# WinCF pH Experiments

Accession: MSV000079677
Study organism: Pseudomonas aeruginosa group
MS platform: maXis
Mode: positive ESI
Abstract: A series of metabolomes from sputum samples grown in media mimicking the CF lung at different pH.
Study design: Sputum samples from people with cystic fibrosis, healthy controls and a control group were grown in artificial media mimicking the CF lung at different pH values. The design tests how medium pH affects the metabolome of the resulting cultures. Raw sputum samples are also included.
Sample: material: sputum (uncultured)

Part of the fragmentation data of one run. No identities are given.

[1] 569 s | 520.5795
(520.5774,100.0)
(270.2768,19.0)
(480.5082,18.7)
(184.0686,17.1)
(481.5051,13.5)
(165.1611,11.6)
(285.1857,11.6)
(459.4531,11.5)
(315.1942,11.0)
(141.1414,10.3)
(254.2481,10.1)
(268.1536,10.1)
(233.1092,9.8)
(149.1025,9.6)
(315.0778,8.9)
(316.7419,8.9)
(322.2072,8.9)
(506.5319,8.9)

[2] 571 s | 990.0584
(510.5580,100.0)
(511.5629,33.6)
(508.5717,21.4)
(509.5761,10.8)
(441.0716,7.6)
(148.0895,6.6)
(442.8434,6.2)
(385.1124,6.1)
(420.3393,5.9)
(511.2438,5.9)
(184.0738,5.7)
(528.0589,5.6)
(456.3133,5.5)
(480.5453,5.5)
(509.5443,5.5)
(509.6124,5.3)
(513.3854,5.2)
(462.3029,5.1)

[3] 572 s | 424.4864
(424.4855,100.0)
(107.0515,7.6)
(167.1265,7.6)
(171.1177,7.0)
(184.0744,6.8)
(113.0628,6.6)
(254.2448,6.6)
(149.1391,6.5)
(330.3028,6.5)
(265.8705,6.4)
(399.8410,6.3)
(312.3215,6.1)
(405.3569,5.9)
(249.1801,5.8)
(215.2645,5.7)
(268.8021,5.7)
(362.2494,5.5)
(306.2946,5.0)

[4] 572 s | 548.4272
(282.2784,100.0)
(548.4263,81.3)
(337.2426,15.3)
(363.1689,14.6)
(283.2813,14.4)
(545.6212,14.2)
(294.2977,13.9)
(419.2250,13.9)
(228.2279,13.7)
(285.2488,13.7)
(432.3455,13.7)
(364.1674,13.5)
(233.1581,13.0)
(123.0449,12.8)
(133.0638,12.6)
(504.4410,12.3)
(510.5534,12.3)
(157.0805,11.9)

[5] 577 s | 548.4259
(548.4279,100.0)
(282.2775,74.3)
(158.1884,20.9)
(363.1740,19.8)
(182.0704,18.6)
(492.5506,18.3)
(546.5334,16.4)
(191.1747,15.2)
(296.3230,15.2)
(155.1431,14.8)
(254.2445,14.8)
(480.4896,14.3)
(363.2181,14.1)
(165.0922,13.8)
(272.1965,13.8)
(284.2569,13.8)
(545.5045,13.6)
(166.0975,13.3)

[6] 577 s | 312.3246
(312.3229,100.0)
(254.1340,16.7)
(100.0818,16.1)
(197.0823,14.4)
(112.1116,14.2)
(268.3038,13.1)
(212.1004,12.7)
(252.2678,12.7)
(145.0961,12.3)
(213.1090,12.3)
(168.0710,12.1)
(252.1258,12.1)
(110.1003,11.7)
(270.1498,11.4)
(310.2490,11.4)
(175.1455,11.2)
(98.0953,10.6)
(111.1184,10.6)

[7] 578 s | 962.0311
(482.5271,100.0)
(480.5117,93.5)
(481.5146,49.1)
(483.5301,32.5)
(482.5817,12.9)
(810.6041,8.4)
(103.1272,6.5)
(537.5768,6.5)
(430.3311,6.3)
(310.2140,6.1)
(549.4354,6.1)
(217.1820,5.5)
(435.1318,5.5)
(484.5406,5.3)
(263.3163,5.3)
(795.8203,5.1)
(214.1578,5.0)
(315.2160,5.0)

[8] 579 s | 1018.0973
(538.5922,100.0)
(482.5276,67.8)
(539.5920,58.6)
(480.5109,55.6)
(536.5756,51.5)
(483.5276,33.9)
(537.5805,29.7)
(481.5173,27.8)
(494.5670,23.7)
(540.5969,22.8)
(484.5426,12.7)
(539.6673,9.9)
(124.0947,9.8)
(479.4044,9.4)
(535.5699,9.4)
(565.4251,9.4)
(730.6353,8.8)
(842.6117,8.3)

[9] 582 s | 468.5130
(468.5125,100.0)
(286.3055,31.8)
(466.5302,27.8)
(254.2822,24.9)
(151.1464,22.8)
(268.2977,22.1)
(450.4619,21.6)
(226.2517,21.1)
(258.2809,20.7)
(167.1423,18.8)
(450.5036,18.3)
(162.0725,18.1)
(202.1319,16.6)
(239.7976,16.6)
(460.1407,16.6)
(123.1182,16.4)
(240.2638,16.4)
(333.2289,15.9)

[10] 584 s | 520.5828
(520.5831,100.0)
(228.2375,16.3)
(270.3104,15.4)
(480.5126,15.2)
(517.5341,12.2)
(282.3130,10.4)
(464.5219,10.2)
(242.2859,9.7)
(510.5428,8.3)
(196.9968,8.0)
(284.2972,7.6)
(301.1486,7.6)
(506.5709,7.1)
(221.1381,7.0)
(473.0405,7.0)
(191.1007,6.9)
(135.0068,6.8)
(270.3342,6.7)

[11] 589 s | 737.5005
(184.0724,100.0)
(480.5101,18.7)
(483.5225,15.4)
(185.0784,12.8)
(735.5858,11.2)
(510.5504,10.3)
(438.4908,9.9)
(457.3601,9.8)
(735.5236,9.8)
(104.1105,9.1)
(404.3533,9.0)
(202.1288,8.4)
(402.3708,8.4)
(132.1026,8.0)
(58.9379,7.8)
(413.2756,7.7)
(285.9555,7.6)
(173.1154,7.5)

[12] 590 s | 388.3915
(388.3912,100.0)
(187.1536,14.3)
(124.1145,13.5)
(312.2270,13.5)
(386.3475,12.2)
(301.1747,11.8)
(240.0899,11.6)
(327.3329,11.3)
(111.0430,11.1)
(334.2925,11.1)
(248.1553,10.5)
(294.3081,10.5)
(299.2014,10.3)
(340.1438,9.4)
(149.0252,8.6)
(262.8038,8.6)
(345.2254,8.6)
(174.1343,8.1)

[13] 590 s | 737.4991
(184.0731,100.0)
(185.0709,17.7)
(164.0114,13.2)
(480.5015,11.4)
(438.4995,9.7)
(332.2857,8.5)
(124.9984,8.4)
(284.2975,8.0)
(287.3084,7.7)
(249.1771,7.5)
(104.1105,7.3)
(510.5605,7.3)
(152.1228,7.1)
(539.5948,7.1)
(565.5097,6.9)
(215.1860,6.8)
(252.1164,6.8)
(193.1370,6.6)

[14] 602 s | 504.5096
(504.5118,100.0)
(502.4348,30.3)
(391.8721,22.1)
(254.2878,18.5)
(148.9790,17.7)
(284.2806,17.2)
(171.1438,16.2)
(367.3178,15.9)
(502.2470,15.9)
(484.4802,15.7)
(226.8907,15.4)
(409.4253,15.4)
(462.4180,15.4)
(478.8142,15.4)
(163.1089,15.2)
(307.0258,15.2)
(488.5234,15.2)
(228.2337,14.9)

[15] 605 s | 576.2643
(535.2393,100.0)
(537.2346,54.1)
(536.2484,29.2)
(536.5757,18.7)
(284.2982,14.0)
(519.2047,11.1)
(293.2642,10.3)
(157.1009,10.2)
(538.2409,9.8)
(282.3152,9.6)
(573.4743,8.5)
(538.5934,7.9)
(555.2391,7.8)
(253.1375,7.7)
(522.5632,7.4)
(264.2714,7.2)
(200.9131,7.0)
(137.0908,6.9)

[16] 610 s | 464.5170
(464.5172,100.0)
(462.5004,17.4)
(377.7997,16.4)
(167.0984,14.3)
(446.4456,13.0)
(133.0662,12.8)
(200.1976,12.8)
(383.3605,12.8)
(124.0880,12.3)
(149.0931,12.3)
(415.3634,11.9)
(419.3918,11.7)
(214.2534,11.3)
(329.1985,11.3)
(123.1156,11.1)
(258.2798,11.1)
(209.1234,10.8)
(242.2790,10.8)

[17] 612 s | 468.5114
(468.5119,100.0)
(244.2613,62.8)
(466.5308,40.0)
(254.2803,30.6)
(240.2672,26.4)
(245.2644,20.5)
(226.2508,19.5)
(255.2881,13.9)
(268.2931,13.8)
(465.5166,10.7)
(466.4839,10.4)
(272.2924,8.9)
(274.2888,8.6)
(274.0650,8.3)
(286.1539,8.3)
(422.4750,8.2)
(216.2306,8.0)
(232.1456,7.9)

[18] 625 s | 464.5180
(464.5180,100.0)
(242.2860,14.0)
(228.2305,13.4)
(462.4582,11.7)
(212.2374,10.4)
(119.0827,10.3)
(153.0688,9.7)
(109.1040,9.6)
(249.1875,9.4)
(252.0543,9.0)
(462.2808,8.8)
(166.1036,8.7)
(271.0306,8.7)
(176.0656,8.6)
(191.0659,8.4)
(438.3240,8.4)
(99.0825,8.1)
(405.2228,8.0)

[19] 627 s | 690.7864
(690.7883,100.0)
(286.3144,28.0)
(166.0950,27.0)
(688.7618,26.3)
(124.0854,25.3)
(438.5019,20.1)
(156.0343,18.9)
(538.5864,18.4)
(252.3071,17.9)
(273.1523,16.0)
(282.3229,15.5)
(455.0402,15.2)
(410.4338,15.0)
(240.2390,14.7)
(187.0458,13.8)
(194.1337,13.8)
(165.1803,13.3)
(313.2656,13.3)

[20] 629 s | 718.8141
(184.0731,100.0)
(718.8162,38.6)
(438.4964,29.3)
(439.5048,11.8)
(133.0894,10.8)
(119.0911,9.5)
(715.7808,8.7)
(185.0708,7.9)
(716.7991,7.9)
(159.0702,7.6)
(182.0980,7.2)
(454.4749,7.1)
(563.8292,7.0)
(79.9215,6.8)
(660.3400,6.6)
(97.0646,6.5)
(250.1796,6.5)
(117.0888,6.3)

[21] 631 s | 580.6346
(282.3138,100.0)
(254.2832,47.4)
(492.5475,22.4)
(283.3194,21.1)
(578.6553,20.6)
(310.3122,11.4)
(284.2937,10.4)
(493.5538,10.3)
(520.5765,9.8)
(296.3314,9.3)
(255.2873,9.0)
(258.2812,8.9)
(256.2685,7.9)
(464.5164,7.6)
(494.5598,7.3)
(465.5124,7.2)
(193.1181,7.0)
(521.5911,6.9)

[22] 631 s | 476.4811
(476.4861,100.0)
(332.2792,18.5)
(247.2423,17.2)
(181.0909,15.0)
(162.0448,14.8)
(149.1299,14.6)
(228.2376,14.2)
(209.2072,13.9)
(261.0768,13.9)
(128.1463,13.5)
(473.4899,12.6)
(208.1850,12.4)
(134.0359,12.0)
(111.1165,11.8)
(431.3389,11.8)
(433.3931,11.5)
(135.1197,11.3)
(228.2016,11.3)

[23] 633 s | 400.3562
(400.3560,100.0)
(197.0858,17.2)
(398.4274,15.2)
(111.0894,14.6)
(203.2303,14.3)
(298.9754,13.9)
(382.4243,13.9)
(340.8418,12.7)
(349.2640,12.5)
(109.1039,12.3)
(254.2867,11.9)
(116.9900,11.5)
(195.1400,10.9)
(224.1333,10.9)
(121.1062,10.7)
(243.0597,10.4)
(172.1262,10.2)
(397.4256,10.0)

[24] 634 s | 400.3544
(400.3563,100.0)
(398.4369,11.3)
(384.3384,8.1)
(283.3233,7.8)
(337.4184,6.9)
(398.3119,6.2)
(125.0932,6.1)
(142.1662,6.1)
(310.3055,6.1)
(364.3111,6.0)
(294.3187,5.9)
(172.1331,5.7)
(227.9372,5.7)
(315.2235,5.6)
(221.9065,5.5)
(169.1586,5.4)
(171.1960,5.4)
(183.0997,5.4)

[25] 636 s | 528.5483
(525.5740,100.0)
(528.5483,87.9)
(526.5879,28.2)
(254.2842,26.8)
(282.3167,23.5)
(283.3174,23.0)
(507.5666,20.6)
(255.2861,19.4)
(148.1362,17.3)
(177.1164,17.3)
(155.1412,16.8)
(123.1356,16.3)
(271.1772,16.1)
(487.3639,16.1)
(525.5250,15.6)
(100.1138,15.2)
(226.1880,15.2)
(227.2581,15.2)

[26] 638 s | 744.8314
(184.0729,100.0)
(185.0755,20.6)
(744.8284,13.5)
(164.0064,8.3)
(466.5276,8.1)
(683.5042,7.1)
(742.5787,6.7)
(109.1016,6.5)
(538.6015,5.9)
(385.1106,5.8)
(452.5190,5.0)
(301.0890,4.9)
(684.5058,4.9)
(742.8042,4.8)
(316.3116,4.7)
(522.6036,4.7)
(353.1525,4.5)
(508.5848,4.4)

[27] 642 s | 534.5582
(520.5795,100.0)
(282.3160,76.2)
(532.5449,47.7)
(534.5581,33.9)
(254.2848,29.7)
(494.5285,25.9)
(270.3144,25.5)
(124.0830,24.3)
(284.2993,22.7)
(268.2997,21.5)
(269.3024,21.5)
(532.4720,19.9)
(476.2148,18.9)
(256.2627,18.5)
(495.5356,18.5)
(95.0913,17.5)
(487.3536,17.5)
(463.2133,16.6)

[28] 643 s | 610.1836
(355.0682,100.0)
(282.3157,64.6)
(356.0689,53.5)
(239.0937,44.3)
(299.0598,39.8)
(357.0701,35.8)
(285.0113,23.8)
(283.3210,23.7)
(149.0444,23.4)
(167.0542,19.6)
(221.0831,18.4)
(415.0349,17.1)
(240.0905,16.8)
(281.0522,15.8)
(286.0118,14.9)
(266.9998,13.4)
(283.0504,13.2)
(301.0569,13.0)

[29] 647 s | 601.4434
(405.2940,100.0)
(598.6506,18.3)
(601.4442,17.1)
(406.2980,12.4)
(381.2195,11.9)
(407.3023,11.7)
(316.1100,11.2)
(340.2065,11.0)
(124.0903,10.8)
(350.3675,10.3)
(258.2754,9.8)
(110.0587,9.7)
(195.1313,9.7)
(123.1157,9.5)
(331.1964,9.5)
(452.5146,9.5)
(320.3331,9.3)
(357.2395,9.3)

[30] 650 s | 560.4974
(560.5005,100.0)
(286.3160,22.2)
(558.5049,18.7)
(203.0928,17.2)
(471.3302,16.7)
(384.0559,16.4)
(231.0738,16.2)
(543.5041,15.9)
(185.0432,14.6)
(475.1701,14.6)
(517.3925,14.4)
(138.9089,14.1)
(139.0988,13.9)
(176.1116,13.9)
(523.5508,13.9)
(324.3177,13.6)
(558.5848,13.6)
(289.1329,13.4)

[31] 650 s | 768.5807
(184.0718,100.0)
(164.0056,25.5)
(709.5972,20.2)
(563.5323,19.8)
(118.9321,18.5)
(495.5278,17.8)
(711.5189,17.4)
(766.8152,15.6)
(711.5547,14.7)
(209.1053,14.3)
(329.2621,13.8)
(539.5802,13.8)
(768.5835,13.8)
(371.2585,13.6)
(766.5633,13.6)
(205.0407,13.4)
(258.2755,13.4)
(710.5169,13.2)

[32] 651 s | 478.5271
(476.4782,100.0)
(254.2822,50.2)
(256.2596,37.9)
(228.2313,32.6)
(436.4829,17.5)
(226.2498,14.1)
(464.5123,12.8)
(258.2772,12.5)
(369.3345,11.4)
(254.2408,11.1)
(263.2508,10.7)
(278.2954,10.4)
(428.7104,10.4)
(121.0659,10.2)
(135.0773,10.2)
(478.5316,10.0)
(212.2327,9.4)
(473.4169,9.4)

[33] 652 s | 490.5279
(488.5085,100.0)
(167.0896,59.0)
(134.0140,55.9)
(242.2809,55.1)
(399.4333,53.5)
(133.0997,52.8)
(409.2860,52.8)
(124.0893,51.2)
(198.9915,51.2)
(154.1067,48.0)
(231.0550,48.0)
(291.2315,48.0)
(455.4418,44.9)
(270.2814,44.1)
(270.3092,43.3)
(286.3302,42.5)
(488.3490,42.5)
(487.8001,41.7)

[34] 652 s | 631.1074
(631.1070,100.0)
(162.0130,32.7)
(286.3134,32.2)
(111.0674,30.7)
(615.3008,28.8)
(266.1737,28.3)
(351.2513,27.3)
(495.1902,27.3)
(387.2871,26.8)
(467.5175,26.8)
(507.7023,26.8)
(298.3060,26.3)
(362.2548,25.4)
(465.5254,25.4)
(111.0883,24.9)
(332.1820,23.9)
(338.3329,23.9)
(451.4207,23.9)

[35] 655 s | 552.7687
(534.7232,100.0)
(283.3430,59.3)
(311.3873,57.5)
(520.7378,47.9)
(95.1145,44.3)
(355.1802,43.7)
(550.7949,41.9)
(468.7702,41.3)
(124.1217,40.1)
(125.1249,38.9)
(490.6714,38.9)
(335.2504,38.3)
(493.6971,38.3)
(436.4489,37.1)
(549.5955,37.1)
(235.0950,36.5)
(222.9591,35.3)
(227.2393,34.7)

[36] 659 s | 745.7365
(184.1287,100.0)
(685.6481,47.8)
(686.6469,31.1)
(663.6543,15.2)
(607.5739,14.0)
(687.6550,13.0)
(664.6644,10.0)
(683.7320,7.2)
(283.9435,6.8)
(147.0323,6.5)
(339.3846,6.5)
(307.9790,6.2)
(560.4020,5.8)
(340.3999,5.2)
(207.1862,5.0)
(689.8591,5.0)
(183.1000,4.9)
(367.9354,4.8)

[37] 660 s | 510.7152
(510.7166,100.0)
(508.7299,39.0)
(492.6988,35.4)
(461.1610,7.8)
(159.0061,7.7)
(255.7997,7.3)
(465.6762,7.3)
(101.0897,6.8)
(333.2331,6.2)
(193.1440,6.1)
(247.1335,6.1)
(403.6506,6.0)
(336.7846,5.6)
(353.2719,5.5)
(493.7280,5.3)
(377.4215,5.1)
(263.2200,5.0)
(391.2376,4.9)

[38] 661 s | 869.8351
(207.1858,100.0)
(209.1693,64.7)
(208.1709,35.4)
(210.1675,9.5)
(165.1616,8.8)
(209.1996,8.0)
(150.1125,7.9)
(685.6461,7.6)
(204.2134,5.4)
(203.1866,5.4)
(207.1577,5.2)
(204.1722,4.8)
(124.1242,4.7)
(205.1586,4.1)
(149.1169,4.1)
(205.2024,3.6)
(206.1945,3.1)
(151.1170,2.9)

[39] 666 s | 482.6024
(258.3194,100.0)
(226.2846,70.7)
(282.3550,69.0)
(230.2841,48.0)
(259.3196,42.5)
(284.3317,37.7)
(228.2637,34.1)
(256.3034,31.7)
(286.3499,29.8)
(268.3345,27.4)
(378.4655,27.4)
(142.1787,26.2)
(387.4088,26.2)
(447.4819,26.2)
(298.3593,25.8)
(472.1785,25.4)
(112.1313,24.2)
(156.1721,23.8)

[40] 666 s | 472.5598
(472.5596,100.0)
(353.7789,5.5)
(442.2491,5.5)
(125.1170,5.0)
(116.0915,5.0)
(416.3241,4.8)
(273.1837,4.7)
(176.0923,4.2)
(203.1707,4.2)
(228.1226,3.9)
(135.0285,3.8)
(224.2449,3.7)
(408.4963,3.6)
(352.8372,3.5)
(354.1828,3.4)
(364.3827,3.4)
(330.3654,3.3)
(429.3144,3.2)

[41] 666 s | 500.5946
(500.5955,100.0)
(477.4806,12.2)
(192.0745,11.2)
(149.1164,10.4)
(272.3333,9.9)
(240.3029,9.7)
(158.9995,9.2)
(259.3243,9.2)
(388.4660,9.2)
(466.4723,9.2)
(342.7462,8.9)
(124.1095,8.6)
(128.9482,8.6)
(163.0227,8.6)
(223.1241,8.6)
(213.0407,8.4)
(498.5896,8.1)
(212.9798,7.9)

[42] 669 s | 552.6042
(282.3142,100.0)
(492.5574,78.7)
(550.6273,58.0)
(270.2774,56.1)
(254.2862,55.2)
(283.3184,44.8)
(226.2533,44.5)
(311.2921,42.5)
(534.5613,39.5)
(483.5215,36.7)
(298.3081,31.5)
(228.2382,28.7)
(465.5334,28.4)
(286.3089,27.9)
(552.6047,26.2)
(268.2972,25.7)
(510.5449,25.4)
(256.2663,25.1)

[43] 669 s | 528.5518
(528.5519,100.0)
(525.5780,44.3)
(255.2900,34.6)
(526.5852,23.0)
(282.3157,19.8)
(268.2922,19.4)
(226.2587,17.7)
(525.6512,17.1)
(254.2811,16.4)
(466.5285,15.4)
(175.1543,14.5)
(241.2845,14.3)
(283.3209,12.8)
(133.0835,12.6)
(493.5916,11.7)
(367.2664,11.3)
(199.2267,10.9)
(273.2968,10.9)

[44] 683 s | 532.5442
(532.5409,100.0)
(270.3118,33.7)
(529.5583,15.4)
(58.0487,14.0)
(366.3706,12.8)
(372.0769,12.8)
(199.1110,12.4)
(512.5238,12.4)
(232.9796,12.0)
(302.7296,12.0)
(479.0066,12.0)
(110.0942,11.6)
(179.1726,11.6)
(408.4172,11.6)
(166.0981,11.2)
(284.2914,11.2)
(354.0462,11.2)
(280.2536,11.0)

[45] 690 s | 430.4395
(430.4381,100.0)
(158.9592,13.4)
(229.0345,12.7)
(268.2723,12.1)
(108.0456,11.3)
(125.0919,11.1)
(343.2646,10.9)
(420.4280,10.6)
(241.0496,10.2)
(371.2308,10.0)
(120.9947,9.8)
(171.0977,9.8)
(413.3499,9.8)
(113.0971,9.0)
(167.1196,8.8)
(313.1701,8.8)
(325.3233,8.8)
(398.2227,8.6)

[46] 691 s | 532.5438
(532.5457,100.0)
(529.5568,59.1)
(284.2950,37.6)
(256.2586,26.5)
(270.3153,23.8)
(193.0050,20.6)
(516.5826,20.3)
(135.0064,19.7)
(200.1223,18.8)
(329.1346,18.8)
(315.1959,17.7)
(530.5502,16.8)
(263.0141,16.5)
(246.0687,15.6)
(267.1208,15.6)
(270.0854,15.6)
(302.2978,15.0)
(286.1851,14.7)

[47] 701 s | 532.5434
(532.5455,100.0)
(256.2636,30.2)
(530.5511,24.9)
(268.3035,22.4)
(529.4928,22.2)
(284.2965,17.0)
(233.1406,16.1)
(282.3167,16.1)
(350.3850,16.1)
(529.5595,15.4)
(109.1038,15.2)
(186.2198,14.7)
(370.3347,13.4)
(230.9816,13.1)
(138.1308,12.7)
(528.8115,12.7)
(529.4105,12.7)
(261.1121,12.5)

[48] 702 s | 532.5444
(532.5455,100.0)
(530.5239,25.7)
(270.3194,19.9)
(530.5630,17.0)
(529.5535,14.2)
(279.1667,12.5)
(169.1917,12.0)
(121.0667,11.2)
(420.4192,11.2)
(167.0987,10.5)
(516.5415,10.5)
(120.0562,10.3)
(254.2874,10.3)
(256.2606,10.3)
(237.1059,9.8)
(189.0186,9.6)
(505.5529,9.6)
(136.0849,9.3)

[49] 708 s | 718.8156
(184.0723,100.0)
(718.8123,64.1)
(454.4984,18.2)
(716.7969,16.8)
(715.0310,13.7)
(104.1067,13.5)
(171.1494,13.5)
(254.1092,13.2)
(209.1525,13.0)
(363.2650,11.7)
(269.2429,11.2)
(200.9496,11.0)
(584.4567,11.0)
(133.0871,10.8)
(260.2551,10.8)
(267.2895,10.8)
(164.0066,10.5)
(490.0591,10.5)

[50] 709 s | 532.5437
(532.5457,100.0)
(284.2903,31.6)
(530.5397,26.3)
(151.0929,25.5)
(529.5468,17.2)
(268.2939,15.2)
(287.1839,14.4)
(167.1606,13.6)
(349.2528,12.8)
(248.2500,12.3)
(512.8531,12.3)
(156.1135,11.7)
(109.0997,11.5)
(529.4612,11.1)
(399.2465,10.5)
(483.3808,10.3)
(304.2364,10.1)
(282.2709,9.7)

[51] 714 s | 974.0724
(522.5962,100.0)
(466.5342,94.2)
(523.6025,62.5)
(467.5372,56.6)
(524.6033,18.1)
(525.6065,10.8)
(452.4831,10.7)
(414.9434,8.8)
(468.5485,7.7)
(523.0407,7.4)
(495.5772,6.9)
(855.9834,6.9)
(518.1425,6.6)
(353.9080,6.4)
(452.5493,6.1)
(522.7952,6.1)
(302.8649,5.9)
(522.3544,5.7)

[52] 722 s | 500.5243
(497.5770,100.0)
(500.5211,69.5)
(254.2827,18.1)
(498.5784,17.2)
(269.3018,15.7)
(254.3033,12.6)
(229.2559,11.6)
(277.1867,11.6)
(179.9068,11.2)
(408.4617,10.6)
(198.2177,10.1)
(136.0862,9.9)
(462.4980,9.9)
(178.9749,9.7)
(190.9712,9.7)
(226.2531,9.7)
(139.1455,9.5)
(99.1189,9.0)

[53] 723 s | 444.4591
(444.4594,100.0)
(354.4272,12.7)
(341.2117,10.9)
(373.1357,10.5)
(401.3099,10.0)
(135.0008,9.8)
(307.1025,9.7)
(175.0371,9.5)
(243.2042,9.3)
(125.0811,9.1)
(167.0412,9.0)
(241.2706,9.0)
(315.2726,8.8)
(118.0814,8.6)
(132.1042,8.4)
(321.2372,8.4)
(430.3279,8.4)
(176.0643,8.1)

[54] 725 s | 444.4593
(444.4606,100.0)
(254.2888,15.5)
(401.3489,12.7)
(107.0859,10.2)
(195.1197,10.0)
(402.1512,10.0)
(124.0829,9.9)
(442.3573,9.9)
(322.7536,9.1)
(424.2228,8.9)
(166.1025,8.8)
(321.1308,8.6)
(160.0889,8.1)
(400.2957,7.8)
(183.0965,7.7)
(315.1496,7.5)
(329.2064,7.5)
(139.0355,7.1)

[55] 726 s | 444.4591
(444.4594,100.0)
(311.1638,7.3)
(279.8972,6.9)
(360.3836,6.9)
(177.1236,6.8)
(124.0916,6.5)
(255.3172,6.2)
(136.0862,5.9)
(398.2814,5.7)
(235.2113,4.9)
(245.2421,4.9)
(377.3252,4.8)
(352.3925,4.7)
(313.1410,4.6)
(200.2281,4.5)
(254.2829,4.4)
(252.1288,4.3)
(176.0617,4.2)

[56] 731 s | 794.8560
(508.5470,100.0)
(509.5497,36.6)
(454.4988,20.6)
(494.5667,14.6)
(495.5641,14.4)
(184.0778,14.2)
(506.8503,13.2)
(291.2494,13.0)
(280.0791,12.3)
(507.0830,12.3)
(285.2222,12.1)
(284.2863,11.9)
(250.9268,11.7)
(269.2283,11.7)
(735.5445,11.3)
(736.4927,11.3)
(462.4832,10.9)
(603.1229,10.9)

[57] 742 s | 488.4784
(486.5039,100.0)
(261.1435,13.6)
(158.9579,12.0)
(291.2232,11.8)
(135.0011,11.3)
(213.0248,11.3)
(376.2518,11.1)
(485.5229,11.1)
(333.1195,10.9)
(278.1870,10.6)
(268.3070,10.4)
(468.3030,10.4)
(233.2219,9.9)
(488.4749,9.0)
(288.9346,8.1)
(161.0162,7.6)
(226.9535,7.6)
(441.3695,7.6)

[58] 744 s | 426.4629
(426.4640,100.0)
(424.4476,75.3)
(408.4517,34.1)
(296.3273,30.7)
(202.2184,30.2)
(254.2845,28.7)
(226.2541,23.4)
(172.1684,22.7)
(198.2182,20.5)
(147.1838,20.0)
(258.2739,19.6)
(230.2468,17.9)
(203.2175,16.4)
(199.2266,15.7)
(284.2496,15.7)
(297.3322,15.7)
(186.2160,15.0)
(381.4196,15.0)

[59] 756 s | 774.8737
(184.0725,100.0)
(494.5632,62.4)
(495.5649,51.3)
(774.8806,20.8)
(459.3732,14.6)
(510.5540,13.1)
(406.9958,12.5)
(344.2585,12.1)
(493.5231,10.9)
(772.6698,10.7)
(355.1234,10.5)
(508.3734,10.5)
(771.6086,10.5)
(387.2976,9.5)
(536.5609,9.5)
(164.0114,9.3)
(274.8719,9.1)
(287.2478,8.9)

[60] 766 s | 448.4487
(448.4517,100.0)
(201.1637,12.6)
(105.0701,11.9)
(176.0624,11.6)
(137.1372,11.2)
(446.3242,10.6)
(124.0870,10.2)
(108.9563,9.7)
(123.0893,9.4)
(327.1571,8.9)
(331.1782,8.9)
(109.0974,8.7)
(241.0952,8.7)
(237.0995,8.2)
(203.0230,7.8)
(135.0040,7.7)
(280.2801,7.7)
(233.0978,7.5)

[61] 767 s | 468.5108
(466.5316,100.0)
(468.5173,54.7)
(466.4957,45.8)
(254.2775,18.7)
(226.2537,15.2)
(297.3340,13.0)
(341.2043,13.0)
(260.2772,12.2)
(245.2580,11.9)
(254.3180,11.9)
(199.2286,11.5)
(386.4532,11.5)
(399.2798,11.5)
(140.0246,11.3)
(217.9563,11.3)
(451.5381,11.1)
(426.4600,10.9)
(240.2657,10.8)

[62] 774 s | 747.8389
(184.0703,100.0)
(494.5572,31.0)
(744.8196,29.6)
(747.8428,23.7)
(495.5594,22.9)
(745.8226,18.5)
(496.5655,15.8)
(184.2080,13.3)
(494.6902,11.5)
(606.5600,11.5)
(205.0999,11.3)
(448.4016,11.3)
(709.3701,11.3)
(228.0853,11.1)
(150.9985,10.8)
(589.5611,10.4)
(251.0048,10.2)
(272.2921,10.0)

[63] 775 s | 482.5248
(482.5251,100.0)
(480.5428,32.0)
(254.2794,21.2)
(258.2748,12.0)
(464.5132,10.6)
(226.2496,7.7)
(282.3127,6.3)
(255.2879,4.4)
(286.3097,4.2)
(466.5176,3.3)
(230.2489,3.3)
(465.5187,3.3)
(242.2796,3.0)
(243.2859,2.4)
(283.3185,2.4)
(256.2628,2.4)
(259.2792,2.3)
(240.2620,2.2)

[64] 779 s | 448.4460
(448.4503,100.0)
(177.0152,14.7)
(176.9385,14.3)
(117.0065,13.9)
(249.1858,13.9)
(160.0361,12.7)
(387.2456,11.6)
(446.4527,11.6)
(315.1834,11.0)
(400.2218,10.8)
(138.0997,10.4)
(176.0644,10.2)
(415.9255,10.2)
(445.3026,9.8)
(299.1936,9.4)
(97.1033,9.2)
(148.9811,9.2)
(441.7611,9.2)

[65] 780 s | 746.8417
(184.0713,100.0)
(494.5622,23.1)
(746.8477,15.5)
(744.8434,9.8)
(605.5516,8.3)
(328.9848,7.4)
(91.0561,7.0)
(271.0942,6.5)
(703.4662,6.2)
(209.0988,6.0)
(125.0015,5.9)
(363.2557,5.9)
(210.1013,5.8)
(133.0934,5.7)
(176.0697,5.7)
(495.5596,5.6)
(580.6686,5.5)
(520.6764,5.3)

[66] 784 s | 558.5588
(558.5609,100.0)
(556.5757,12.7)
(227.2512,11.5)
(158.9597,9.0)
(122.1059,8.2)
(398.2151,8.2)
(333.2300,7.9)
(119.0892,7.7)
(149.0162,7.7)
(192.0730,7.1)
(138.9078,6.9)
(289.0374,6.9)
(308.9145,6.9)
(550.7621,6.8)
(216.9225,6.6)
(148.9846,6.5)
(151.0809,6.4)
(233.0895,6.4)

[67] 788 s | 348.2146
(230.1402,100.0)
(148.0875,43.4)
(206.1380,25.4)
(231.1430,13.4)
(189.1146,10.3)
(124.0867,9.8)
(189.0107,9.7)
(248.1481,8.0)
(166.1163,7.6)
(271.1451,7.0)
(213.1186,6.9)
(149.0719,6.8)
(248.1061,6.6)
(124.9379,6.5)
(214.9914,6.3)
(229.7857,6.0)
(204.9997,5.9)
(305.1248,5.9)

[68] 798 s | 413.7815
(339.2154,100.0)
(340.2250,54.1)
(371.2584,54.1)
(357.2320,45.0)
(337.2072,43.1)
(319.1950,39.4)
(232.9282,39.1)
(331.2122,37.7)
(362.2558,33.2)
(313.2112,32.6)
(125.0005,29.2)
(338.2059,25.8)
(180.9632,21.5)
(279.1693,21.5)
(264.1685,21.3)
(362.3252,20.4)
(392.7785,20.4)
(385.2682,20.1)

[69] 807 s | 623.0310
(623.0261,100.0)
(172.0946,25.0)
(573.0087,25.0)
(534.9816,22.8)
(217.0682,21.9)
(550.8491,21.9)
(149.9441,21.4)
(408.9436,21.0)
(482.8776,21.0)
(520.7376,21.0)
(429.9279,20.1)
(492.5130,20.1)
(193.1124,19.2)
(542.9188,19.2)
(105.0030,18.8)
(500.8324,18.3)
(577.7099,18.3)
(515.9044,17.0)

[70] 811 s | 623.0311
(623.0282,100.0)
(477.9833,72.5)
(563.9280,46.9)
(540.0010,39.8)
(244.0923,35.1)
(524.8674,31.3)
(491.8074,30.8)
(523.3900,29.4)
(533.9981,28.0)
(375.1583,27.5)
(418.8268,27.5)
(121.0294,25.1)
(400.8043,24.6)
(203.0656,23.7)
(517.9742,23.7)
(292.9563,23.2)
(413.9068,23.2)
(541.9928,23.2)

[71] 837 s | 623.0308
(623.0329,100.0)
(540.0057,72.2)
(559.0066,28.8)
(558.0120,26.5)
(477.9830,22.0)
(621.1237,21.3)
(413.9881,21.0)
(402.8049,20.1)
(509.4328,20.1)
(415.9677,19.7)
(554.1857,19.7)
(475.9876,19.4)
(360.0558,18.8)
(413.9598,18.1)
(533.8792,18.1)
(540.7261,17.8)
(620.4600,17.5)
(241.1326,16.8)
